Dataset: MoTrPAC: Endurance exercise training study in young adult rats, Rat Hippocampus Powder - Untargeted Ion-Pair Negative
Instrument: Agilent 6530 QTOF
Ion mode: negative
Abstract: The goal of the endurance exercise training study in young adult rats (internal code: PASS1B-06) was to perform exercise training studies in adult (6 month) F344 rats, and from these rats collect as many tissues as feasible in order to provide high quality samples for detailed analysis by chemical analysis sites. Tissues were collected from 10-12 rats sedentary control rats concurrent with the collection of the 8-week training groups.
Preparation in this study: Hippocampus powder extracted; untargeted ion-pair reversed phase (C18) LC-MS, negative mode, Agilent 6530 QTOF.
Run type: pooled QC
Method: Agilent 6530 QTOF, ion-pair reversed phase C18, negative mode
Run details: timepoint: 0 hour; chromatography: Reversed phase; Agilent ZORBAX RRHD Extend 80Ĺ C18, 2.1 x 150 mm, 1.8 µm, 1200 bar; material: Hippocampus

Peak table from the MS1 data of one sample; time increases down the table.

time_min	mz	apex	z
16.87	780.562	1.4e3	-
16.88	513.992	3.1e3	-
16.88	845.555	1.8e3	-
16.88	644.935	1.3e3	-
16.90	793.540	3.9e3	-
16.90	889.587	3.6e3	-
16.92	819.559	3.4e3	-
16.92	484.277	1.9e3	-
16.92	786.586	1.3e3	-
16.92	686.922	1.3e3	-
16.93	750.541	4.1e3	-
16.93	511.018	2.6e3	-
16.93	915.532	2.2e3	-
16.93	613.384	1.9e3	-
16.95	1018.013	4.2e3	2
16.95	886.604	2.7e3	-
16.95	843.562	2.5e3	-
16.95	791.518	1.8e3	-
16.95	830.523	1.8e3	-
16.95	842.573	1.7e3	-
16.95	928.546	1.7e3	-
16.97	903.467	3.2e3	2
16.97	879.568	1.3e3	-
16.98	873.528	1.3e3	-
16.98	857.537	1.2e3	-
17.00	611.277	2.6e3	1
17.00	360.300	1.5e3	-
17.02	985.831	2.9e3	1
17.02	984.821	2.6e3	-
17.02	1011.859	2.3e3	-
17.02	832.550	1.9e3	-
17.02	537.429	1.7e3	-
17.02	1103.454	1.3e3	-
17.02	351.252	1.2e3	-
17.03	895.772	5.2e3	1
17.03	756.500	4.4e3	1
17.03	465.176	2.8e3	-
17.03	886.588	2.6e3	-
17.03	889.521	2.2e3	1
17.03	759.478	2.0e3	-
17.03	841.479	1.9e3	-
17.03	636.425	1.8e3	-
17.03	467.172	1.7e3	-
17.03	639.402	1.5e3	-
17.03	693.279	1.5e3	-
17.03	702.202	1.4e3	-
17.03	920.507	1.4e3	-
17.03	748.568	1.4e3	-
17.05	1029.875	4.3e3	1
17.05	359.296	4.2e3	-
17.05	753.524	3.2e3	1
17.05	538.197	3.1e3	-
17.05	620.202	2.5e3	-
17.05	696.255	2.3e3	-
17.05	977.775	1.6e3	1
17.05	561.487	1.5e3	-
17.07	613.560	5.5e3	1
17.07	983.817	4.7e3	-
17.07	614.252	3.6e3	1
17.07	617.226	3.6e3	1
17.07	699.230	1.6e3	-
17.07	864.598	1.3e3	-
17.08	1069.600	1.6e3	2
17.08	570.545	1.5e3	-
17.08	1012.863	1.5e3	1
17.10	937.478	2.9e3	2
17.10	452.253	1.2e3	-
17.12	947.972	2.7e3	2
17.12	819.554	2.3e3	-
17.12	572.312	1.6e3	-
17.13	615.534	5.0e3	1
17.13	391.284	4.7e3	1
17.13	957.475	2.8e3	2
17.15	394.257	4.9e3	1
17.15	958.966	2.4e3	2
17.15	593.551	2.4e3	1
17.15	1180.002	1.8e3	1
17.17	564.344	4.3e3	1
17.17	1105.039	3.7e3	2
17.17	793.551	3.1e3	-
17.17	473.286	1.7e3	-
17.17	803.610	1.5e3	-
17.17	810.501	1.5e3	1
17.17	725.623	1.3e3	-
17.18	977.912	1.9e3	1
17.18	844.597	1.8e3	-
17.18	1157.516	1.7e3	1
17.18	780.564	1.6e3	-
17.18	476.261	1.4e3	-
17.18	898.602	1.3e3	-
17.20	1137.512	4.1e3	2
17.20	1115.019	2.8e3	2
17.20	447.335	1.9e3	-
17.20	916.590	1.5e3	-
17.22	1180.503	2.0e3	2
17.22	808.481	1.3e3	-
17.23	958.617	1.6e3	-
17.23	833.557	1.5e3	-
17.23	856.556	1.4e3	-
17.25	446.331	4.6e3	-
17.25	845.552	1.6e3	-
17.25	913.521	1.3e3	-
17.27	409.311	4.8e3	1
17.27	472.347	4.5e3	-
17.27	670.629	2.6e3	-
17.27	803.621	1.7e3	-
17.27	912.573	1.6e3	-
17.27	852.543	1.5e3	1
17.27	912.628	1.3e3	-
17.28	413.328	3.2e3	-
17.28	112.986	3.0e3	-
17.28	705.579	1.9e3	-
17.28	414.330	1.5e3	-
17.28	862.563	1.4e3	-
17.30	888.579	4.3e3	-
17.30	911.588	2.0e3	-
17.30	825.607	1.8e3	-
17.30	817.527	1.7e3	-
17.30	606.379	1.5e3	-
17.32	942.584	2.3e3	-
17.32	851.539	2.3e3	-
17.32	785.583	2.2e3	-
17.32	833.529	1.8e3	-
17.32	820.634	1.8e3	1
17.32	1077.035	1.7e3	2
17.32	743.636	1.7e3	-
17.32	473.350	1.5e3	-
17.32	863.564	1.4e3	-
17.32	815.532	1.3e3	-
17.33	788.552	4.4e3	-
17.33	886.601	3.6e3	-
17.33	1076.532	3.2e3	1
17.33	913.590	2.0e3	-
17.33	1087.029	1.2e3	2
17.35	734.614	1.7e3	-
17.35	929.529	1.5e3	-
17.37	844.552	4.5e3	-
17.37	943.584	1.7e3	-
17.37	496.308	1.4e3	-
17.38	849.534	5.1e3	-
17.38	816.574	3.2e3	-
17.38	741.648	2.4e3	-
17.40	917.549	2.5e3	-
17.40	933.502	1.8e3	-
17.42	651.594	5.3e3	-
17.42	866.591	4.5e3	1
17.42	871.577	3.2e3	-
17.42	864.593	1.6e3	-
17.43	812.593	3.6e3	-
17.45	841.571	3.4e3	-
17.45	781.572	1.7e3	-
17.47	704.575	2.9e3	-
17.47	881.637	2.7e3	-
17.47	861.563	2.4e3	-
17.47	873.562	1.5e3	-
17.47	395.950	1.3e3	-
17.48	865.591	4.6e3	-
17.48	782.546	3.1e3	-
17.48	874.579	2.1e3	-
